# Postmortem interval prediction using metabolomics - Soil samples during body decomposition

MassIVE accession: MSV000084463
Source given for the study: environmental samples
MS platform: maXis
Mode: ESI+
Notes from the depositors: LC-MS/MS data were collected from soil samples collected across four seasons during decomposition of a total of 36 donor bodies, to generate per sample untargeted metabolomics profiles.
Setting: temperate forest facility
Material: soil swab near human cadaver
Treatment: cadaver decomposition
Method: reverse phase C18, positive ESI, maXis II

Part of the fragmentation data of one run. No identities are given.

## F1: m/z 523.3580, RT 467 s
109.104=12; 121.064=11; 220.200=9; 243.026=12; 487.334=10; 505.330=10;
520.325=11; 521.298=15; 521.332=13; 523.352=100

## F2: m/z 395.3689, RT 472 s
100.098=41; 105.075=49; 111.111=46; 159.114=47; 188.150=43; 213.162=45;
227.160=44; 233.228=100; 244.217=57; 257.203=43

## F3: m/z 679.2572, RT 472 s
199.114=3; 235.247=3; 261.102=3; 337.103=38; 338.100=8; 338.126=4;
365.060=6; 365.135=100; 366.137=16; 415.298=3

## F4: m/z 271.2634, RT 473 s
145.131=85; 149.118=28; 177.161=58; 207.191=57; 233.228=55; 253.264=100

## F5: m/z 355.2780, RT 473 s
113.030=14; 145.088=17; 163.149=15; 227.192=19; 291.317=15; 331.279=20;
331.307=22; 353.283=16; 353.676=14; 355.277=100

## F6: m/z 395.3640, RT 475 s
97.103=37; 105.068=53; 109.097=37; 127.153=36; 157.104=100; 173.136=46;
185.130=56; 199.155=36; 256.287=36; 393.351=91

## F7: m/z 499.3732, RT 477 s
117.092=4; 123.118=5; 125.095=5; 178.088=5; 187.159=5; 241.072=6;
250.151=6; 261.124=7; 497.351=29; 499.374=100

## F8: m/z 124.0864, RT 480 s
105.956=11; 124.086=100

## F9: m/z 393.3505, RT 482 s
109.097=14; 125.134=31; 145.098=21; 157.102=19; 187.149=15; 201.157=18;
255.181=15; 274.174=16; 288.280=15; 393.347=100

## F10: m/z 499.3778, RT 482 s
178.092=7; 188.095=6; 191.095=9; 459.234=6; 459.326=38; 460.270=7;
460.317=27; 496.376=8; 497.367=24; 499.378=100

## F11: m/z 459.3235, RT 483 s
109.103=5; 181.082=5; 203.174=5; 283.730=4; 407.331=4; 439.372=5;
442.310=5; 457.298=10; 457.330=11; 459.325=100

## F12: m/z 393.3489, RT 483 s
123.119=12; 137.133=15; 145.101=25; 161.123=15; 175.145=24; 295.211=14;
309.260=16; 337.096=18; 391.307=13; 393.351=100

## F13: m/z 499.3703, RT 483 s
95.086=9; 191.112=6; 273.177=9; 459.247=6; 459.316=41; 460.275=7;
460.328=17; 497.314=9; 497.362=16; 499.374=100

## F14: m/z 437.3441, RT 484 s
189.161=40; 193.134=49; 313.216=58; 389.290=43; 389.357=68; 417.397=58;
419.330=100; 435.221=73; 435.285=52; 435.332=50

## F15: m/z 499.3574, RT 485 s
193.090=23; 257.038=36; 264.116=23; 459.326=100; 460.338=22; 462.309=21;
463.395=23; 465.362=26; 477.337=25; 497.367=65

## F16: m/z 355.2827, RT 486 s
97.056=30; 116.083=36; 143.129=33; 169.076=30; 170.101=30; 245.254=32;
313.294=23; 331.294=100; 332.301=44; 335.339=23

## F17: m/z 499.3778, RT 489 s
85.090=5; 97.063=6; 149.101=6; 175.106=7; 381.263=6; 441.301=7;
459.298=5; 479.289=6; 497.374=11; 499.381=100

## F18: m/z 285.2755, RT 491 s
93.072=23; 97.061=17; 118.099=18; 144.094=17; 171.134=14; 195.171=7;
283.261=3; 285.274=100

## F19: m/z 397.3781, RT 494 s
105.066=26; 133.092=27; 147.116=24; 161.141=30; 175.129=18; 189.150=25;
243.198=21; 285.240=19; 395.369=17; 397.382=100

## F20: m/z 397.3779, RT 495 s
81.080=50; 121.099=100; 136.115=40; 161.134=67; 179.185=41; 187.112=39;
217.173=48; 229.196=51; 243.178=47; 395.359=42

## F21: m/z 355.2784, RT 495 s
121.099=9; 135.078=12; 240.077=4; 265.244=4; 313.282=10; 316.305=4;
331.298=24; 332.309=10; 353.274=11; 355.281=100

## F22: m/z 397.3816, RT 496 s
109.103=23; 123.081=19; 161.138=25; 175.144=21; 201.162=19; 233.233=32;
243.208=22; 281.255=19; 318.319=18; 397.377=100

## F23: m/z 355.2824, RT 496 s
178.173=16; 197.110=12; 199.133=14; 230.112=12; 310.300=13; 313.283=16;
335.312=12; 353.219=11; 353.356=18; 355.283=100

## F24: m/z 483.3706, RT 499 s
113.058=5; 211.142=4; 212.129=4; 281.229=4; 411.218=3; 439.339=4;
467.338=3; 481.236=4; 481.360=12; 483.376=100

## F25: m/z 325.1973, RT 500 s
93.071=12; 96.090=8; 143.115=9; 155.179=8; 167.146=9; 189.148=8;
219.213=7; 269.126=12; 273.239=8; 325.196=100

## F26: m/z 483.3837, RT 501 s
95.070=5; 102.106=5; 211.124=10; 226.103=5; 269.197=5; 319.291=4;
467.347=5; 481.314=6; 481.349=5; 483.380=100

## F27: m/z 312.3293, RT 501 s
129.087=1; 179.099=4; 228.226=3; 310.147=3; 312.325=100

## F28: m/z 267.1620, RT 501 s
206.171=100; 249.134=33

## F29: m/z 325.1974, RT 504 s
109.099=74; 159.113=88; 255.153=36; 293.214=24; 323.188=100

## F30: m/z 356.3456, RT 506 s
107.058=98; 114.093=90; 126.083=84; 149.119=79; 168.098=100; 314.188=56;
337.313=61; 338.363=57; 354.259=48; 354.334=51

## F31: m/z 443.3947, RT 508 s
93.067=34; 95.089=39; 127.079=30; 173.126=30; 205.190=29; 383.337=29;
441.322=31; 441.349=51; 441.378=100; 443.389=69

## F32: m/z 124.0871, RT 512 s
123.071=8; 123.966=8; 124.042=14; 124.088=100

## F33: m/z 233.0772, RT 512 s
215.105=4; 233.077=100

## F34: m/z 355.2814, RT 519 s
173.119=89; 181.120=63; 187.154=55; 201.166=57; 256.267=55; 312.274=86;
353.140=52; 353.202=85; 353.276=100; 353.314=23

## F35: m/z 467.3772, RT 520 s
95.089=9; 124.083=6; 149.058=7; 155.067=5; 193.114=8; 221.136=5;
239.220=5; 465.304=12; 465.350=44; 467.382=100

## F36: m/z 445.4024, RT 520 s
95.082=25; 163.144=57; 179.064=26; 189.165=24; 205.185=29; 411.367=37;
425.375=64; 427.383=86; 443.281=27; 443.332=100

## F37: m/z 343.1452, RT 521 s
163.072=100; 164.047=18; 179.114=12; 193.109=11; 214.131=7; 243.156=16;
281.210=5; 341.252=15; 341.278=9; 343.140=17

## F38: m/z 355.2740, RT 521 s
127.107=23; 175.141=21; 213.108=14; 223.060=15; 261.096=15; 284.291=9;
352.340=9; 353.230=9; 353.273=16; 355.272=100

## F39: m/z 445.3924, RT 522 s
109.101=39; 111.119=31; 159.078=37; 175.145=38; 213.111=27; 410.401=28;
425.340=38; 425.372=46; 428.380=73; 443.321=100

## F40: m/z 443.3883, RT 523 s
95.076=39; 159.105=32; 179.059=36; 219.204=30; 233.032=36; 407.361=31;
425.380=43; 427.385=32; 441.329=100; 443.391=63

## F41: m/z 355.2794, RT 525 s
167.105=7; 185.140=5; 187.147=6; 199.154=6; 277.288=8; 284.272=5;
321.161=5; 353.220=7; 353.254=12; 355.277=100

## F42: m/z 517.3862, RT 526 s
124.087=10; 167.142=13; 189.086=11; 195.140=36; 233.074=10; 233.110=100;
235.127=18; 261.146=11; 515.375=33; 517.379=92

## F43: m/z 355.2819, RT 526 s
201.165=93; 317.202=72; 322.108=59; 331.298=62; 336.255=42; 339.226=59;
353.325=100

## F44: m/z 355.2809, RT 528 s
95.086=17; 156.071=10; 167.051=14; 204.188=9; 217.087=8; 239.182=10;
254.144=9; 353.208=8; 353.249=23; 355.283=100

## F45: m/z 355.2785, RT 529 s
207.176=5; 221.756=4; 222.051=9; 249.126=8; 284.296=7; 313.319=5;
339.298=3; 353.224=3; 353.256=5; 355.276=100

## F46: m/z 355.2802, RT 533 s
142.118=2; 243.178=7; 297.170=4; 320.266=4; 337.176=5; 338.341=7;
353.143=6; 353.197=8; 353.265=10; 355.280=100

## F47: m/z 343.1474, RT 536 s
101.016=17; 105.032=31; 109.093=13; 159.114=10; 163.043=16; 163.070=68;
164.084=32; 178.083=11; 339.926=15; 341.353=100

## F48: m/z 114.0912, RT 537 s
113.072=15; 114.006=19; 114.036=10; 114.092=100

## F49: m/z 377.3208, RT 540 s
125.129=51; 149.065=100; 180.179=63; 213.163=64; 227.171=96; 237.160=48;
251.181=88; 252.167=96; 283.243=57; 308.228=50

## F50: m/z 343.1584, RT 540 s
94.051=13; 163.048=19; 163.074=100; 165.081=13; 247.129=13; 267.142=22;
341.249=10; 341.275=15; 341.336=11; 341.359=12

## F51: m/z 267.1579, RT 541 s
99.079=66; 249.095=100

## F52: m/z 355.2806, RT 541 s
95.087=10; 191.153=8; 215.130=7; 222.028=4; 311.176=9; 337.732=7;
338.973=3; 353.206=8; 353.255=7; 355.282=100

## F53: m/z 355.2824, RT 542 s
222.013=6; 238.931=5; 293.290=8; 295.140=14; 337.259=6; 353.240=6;
355.284=100

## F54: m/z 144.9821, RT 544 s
103.958=33; 121.969=68; 122.969=24; 123.944=17; 144.981=100

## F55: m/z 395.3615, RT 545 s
173.079=33; 173.130=33; 212.169=31; 213.160=38; 215.177=30; 221.121=30;
227.162=41; 229.145=31; 275.257=31; 393.312=100

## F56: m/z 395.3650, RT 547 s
95.079=18; 145.103=17; 146.109=24; 160.123=18; 217.110=27; 255.177=20;
305.227=17; 337.098=34; 393.310=37; 395.360=100

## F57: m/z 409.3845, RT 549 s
95.089=20; 109.105=19; 117.070=17; 135.116=30; 137.135=28; 161.134=16;
219.209=21; 285.269=24; 326.269=17; 409.383=100

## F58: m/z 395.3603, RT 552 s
121.064=48; 123.121=50; 133.105=81; 145.108=70; 159.125=68; 199.143=66;
337.109=100; 355.397=52; 379.368=48; 393.207=51

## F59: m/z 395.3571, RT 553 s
87.017=50; 133.101=65; 135.073=43; 145.103=76; 195.127=45; 196.134=61;
241.192=62; 327.293=54; 337.110=100; 393.297=58

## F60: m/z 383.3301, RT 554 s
157.099=8; 182.937=10; 191.182=6; 201.119=6; 211.146=5; 213.164=7;
253.189=9; 338.336=6; 381.137=13; 383.328=100
